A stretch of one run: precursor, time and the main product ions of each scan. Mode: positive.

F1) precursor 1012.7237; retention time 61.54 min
850.820[999] 851.788[185]

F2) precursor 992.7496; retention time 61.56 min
291.350[131] 352.281[120] 389.172[117] 390.333[126] 599.782[122] 605.699[210] 630.855[100] 631.540[114] 635.644[317] 648.939[208] 649.695[223] 677.849[100] 710.534[118] 797.204[135] 813.937[99] 910.792[170] 932.705[174] 933.718[216] 934.900[299] 958.025[131] 974.923[999] 975.843[313]

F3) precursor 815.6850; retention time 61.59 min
183.975[999] 184.982[241] 185.998[68] 630.637[62] 661.733[23] 717.574[19] 755.737[13] 756.727[15] 757.826[12] 797.052[26] 797.753[234]

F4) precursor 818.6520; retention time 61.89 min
125.000[31] 184.073[999] 185.077[224] 186.077[102]

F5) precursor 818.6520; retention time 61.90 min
183.993[999] 184.977[296] 186.001[168] 187.031[14] 385.286[67] 434.381[254] 633.656[461] 677.771[18] 759.635[131] 775.638[22] 800.851[79]

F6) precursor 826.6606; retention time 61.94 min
183.992[999] 184.984[136] 185.968[41] 221.971[49] 341.319[11] 591.731[10] 605.659[21] 619.745[12] 627.642[285] 641.732[26] 643.641[11] 684.776[24] 685.681[882] 686.391[27] 725.594[89] 728.698[22] 766.665[56] 767.688[104] 783.664[37] 808.993[19] 817.175[15] 818.091[10]

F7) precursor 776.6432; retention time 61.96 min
184.020[999] 184.987[211] 186.010[59] 511.500[11] 635.708[11] 652.725[173] 733.701[15]

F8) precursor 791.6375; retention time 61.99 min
183.987[999] 184.972[156] 185.948[28] 605.763[15] 606.595[152] 772.953[30] 773.807[23]

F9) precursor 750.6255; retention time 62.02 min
183.973[999] 184.975[275] 185.985[108] 361.361[23] 364.255[148] 387.310[63] 390.381[81] 392.386[38] 609.677[30] 626.684[164] 707.713[48] 732.749[54]

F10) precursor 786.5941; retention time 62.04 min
183.980[827] 184.775[19] 392.340[15] 393.333[12] 394.312[23] 504.427[17] 602.550[12] 606.711[21] 624.678[999] 625.316[32] 644.675[44] 645.683[80] 687.709[16] 688.664[10] 725.670[13] 726.582[120] 727.560[50] 767.773[21] 768.716[30]

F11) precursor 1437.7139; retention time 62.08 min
370.401[999] 523.413[91] 563.826[127] 705.936[351] 740.677[102] 784.774[111] 788.920[213] 813.007[49] 820.796[91] 832.254[54] 955.487[102] 959.823[90] 1083.152[69] 1254.868[393] 1275.039[114] 1338.212[134] 1349.539[191] 1419.018[297] 1420.109[602]

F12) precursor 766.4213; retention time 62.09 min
95.085[41] 97.101[31] 120.966[182] 135.117[40] 145.998[34] 146.982[139] 164.008[213] 184.073[999] 185.077[56] 186.077[62] 279.268[44] 294.315[83] 295.318[72] 321.316[45] 322.346[51] 323.350[57] 441.237[35] 603.578[46] 625.558[57] 668.474[98] 707.501[66] 723.527[157]

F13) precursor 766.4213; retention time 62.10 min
183.943[138] 294.257[21] 295.316[36] 322.398[26] 323.341[19] 361.329[20] 378.378[26] 406.374[31] 428.312[40] 603.598[56] 619.665[19] 625.584[196] 641.664[47] 642.659[34] 668.530[118] 706.570[26] 707.544[495] 708.243[32] 723.581[999] 724.833[21] 748.749[40] 749.635[26]

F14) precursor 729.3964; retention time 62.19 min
194.990[55] 207.184[86] 333.387[85] 337.390[59] 339.399[228] 342.121[770] 354.395[286] 364.314[65] 390.457[222] 391.393[638] 392.482[158] 393.663[58] 446.365[232] 508.502[168] 538.622[89] 588.658[79] 669.621[363] 670.500[511] 686.626[67] 711.651[999] 712.451[958] 713.726[88]

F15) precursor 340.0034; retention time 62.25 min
81.114[224] 95.040[309] 109.128[185] 115.103[90] 123.046[212] 124.951[85] 135.119[86] 137.155[118] 151.076[163] 181.133[101] 199.177[146] 207.111[89] 247.267[361] 262.994[230] 266.318[351] 276.090[364] 280.332[119] 283.226[87] 298.278[104] 309.947[98] 322.361[999] 325.114[187]

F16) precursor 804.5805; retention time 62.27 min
93.070[20] 95.085[39] 107.085[23] 109.101[26] 120.966[222] 121.101[32] 125.000[37] 135.117[20] 145.998[42] 164.008[265] 176.992[35] 184.073[999] 185.077[188] 186.077[100] 307.299[67] 335.330[65] 465.237[66] 493.268[66] 641.586[43] 663.568[153] 681.578[33] 761.545[212]

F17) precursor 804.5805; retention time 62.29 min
183.958[174] 185.024[44] 385.232[22] 414.365[26] 420.311[81] 442.294[43] 465.291[18] 493.269[16] 511.378[23] 605.605[999] 619.626[113] 641.725[16] 662.697[27] 663.619[152] 680.828[18] 681.639[75] 705.641[64] 706.713[43] 745.650[35] 760.693[72] 761.599[952] 786.787[40]

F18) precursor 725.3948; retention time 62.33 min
195.225[10] 237.240[13] 333.397[324] 340.051[284] 351.368[999] 351.987[31] 364.312[27] 365.384[16] 601.805[13] 705.884[22] 706.888[30] 707.795[110] 708.510[342]

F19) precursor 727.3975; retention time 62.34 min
137.152[38] 139.985[36] 169.155[90] 208.114[62] 223.185[30] 278.310[54] 333.412[175] 340.112[401] 341.338[126] 342.132[337] 364.397[112] 365.408[97] 414.365[46] 453.538[102] 493.555[29] 544.559[35] 604.053[57] 645.861[72] 667.733[68] 668.646[218] 709.713[532] 710.533[999]

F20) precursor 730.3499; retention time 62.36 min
184.108[28] 266.313[10] 294.336[12] 339.312[249] 340.382[208] 364.277[185] 365.372[124] 367.423[64] 368.404[65] 392.326[999] 393.342[836] 420.508[19] 590.712[25] 607.679[10] 633.823[12] 671.768[23] 695.924[11] 712.676[99] 713.679[279] 714.740[11]

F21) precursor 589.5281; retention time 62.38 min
95.085[916] 97.101[822] 107.905[308] 109.101[924] 111.082[381] 121.101[999] 123.118[497] 137.133[534] 149.132[385] 162.924[415] 307.299[911] 307.673[387] 318.286[431] 349.914[374] 352.331[470] 460.915[408] 543.615[373] 558.372[373]

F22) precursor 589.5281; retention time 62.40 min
123.019[44] 279.258[57] 289.256[36] 307.279[219] 324.385[34] 351.386[40] 441.477[43] 487.483[71] 507.417[36] 514.306[36] 523.733[74] 529.419[196] 531.525[109] 543.635[64] 545.651[41] 547.488[71] 553.602[115] 559.699[41] 571.576[999] 572.574[272] 573.566[64] 581.167[53]

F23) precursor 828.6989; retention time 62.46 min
183.990[999] 185.020[175] 186.045[18] 442.395[15] 628.791[19] 629.653[208] 643.746[32] 648.761[13] 666.794[60] 685.693[43] 686.871[56] 687.753[393] 705.691[34] 727.675[16] 730.716[13] 743.763[13] 769.023[29] 769.683[70] 770.725[20] 785.657[394] 810.051[25] 810.798[229]

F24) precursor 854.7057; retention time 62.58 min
120.966[21] 146.982[62] 162.955[26] 164.007[20] 184.073[999] 185.078[52] 186.077[49] 207.997[39] 222.014[26] 670.610[115] 671.613[910] 713.585[44] 737.545[26] 794.606[36] 795.607[585] 811.557[43]

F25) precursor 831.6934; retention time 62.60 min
183.949[999] 632.742[13] 646.755[18] 689.740[11] 690.681[31] 707.699[12] 708.685[11] 787.618[50] 788.711[150] 813.725[325]

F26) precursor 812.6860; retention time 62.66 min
184.073[98] 207.998[27] 252.269[178] 253.272[128] 264.269[999] 265.272[767] 266.275[128] 282.279[86] 283.282[68] 293.303[26] 367.376[29] 384.384[39] 385.387[46] 619.622[77] 620.625[69] 630.618[66] 631.622[314] 632.626[303] 633.638[102] 634.642[85] 649.632[85] 650.636[69]

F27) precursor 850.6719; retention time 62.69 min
184.073[107] 850.673[999]

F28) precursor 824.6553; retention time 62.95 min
183.972[511] 397.456[10] 538.489[13] 640.790[14] 641.683[55] 683.662[714] 701.609[13] 764.672[281] 765.660[999] 781.720[13] 806.890[15]

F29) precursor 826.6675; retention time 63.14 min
184.010[999] 184.992[23] 221.948[36] 341.360[11] 564.648[10] 605.692[27] 627.621[278] 641.773[20] 643.718[22] 645.750[11] 685.684[987] 686.570[10] 725.573[83] 728.803[15] 766.692[74] 767.698[131] 783.725[13] 808.200[14] 808.918[17]

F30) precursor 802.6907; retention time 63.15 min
184.029[999] 185.030[109] 186.066[11] 603.642[11] 661.695[45] 759.714[79] 760.674[19] 783.859[49] 784.800[103] 785.857[10]

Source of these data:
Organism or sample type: Homo sapiens
Acquired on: LTQ Orbitrap Velos
Run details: material: Calu-3 2B4 cells; method: lipidomics, positive mode; treatment: MERS-CoV delta35 mutant infection; time: 3 hours
Dataset: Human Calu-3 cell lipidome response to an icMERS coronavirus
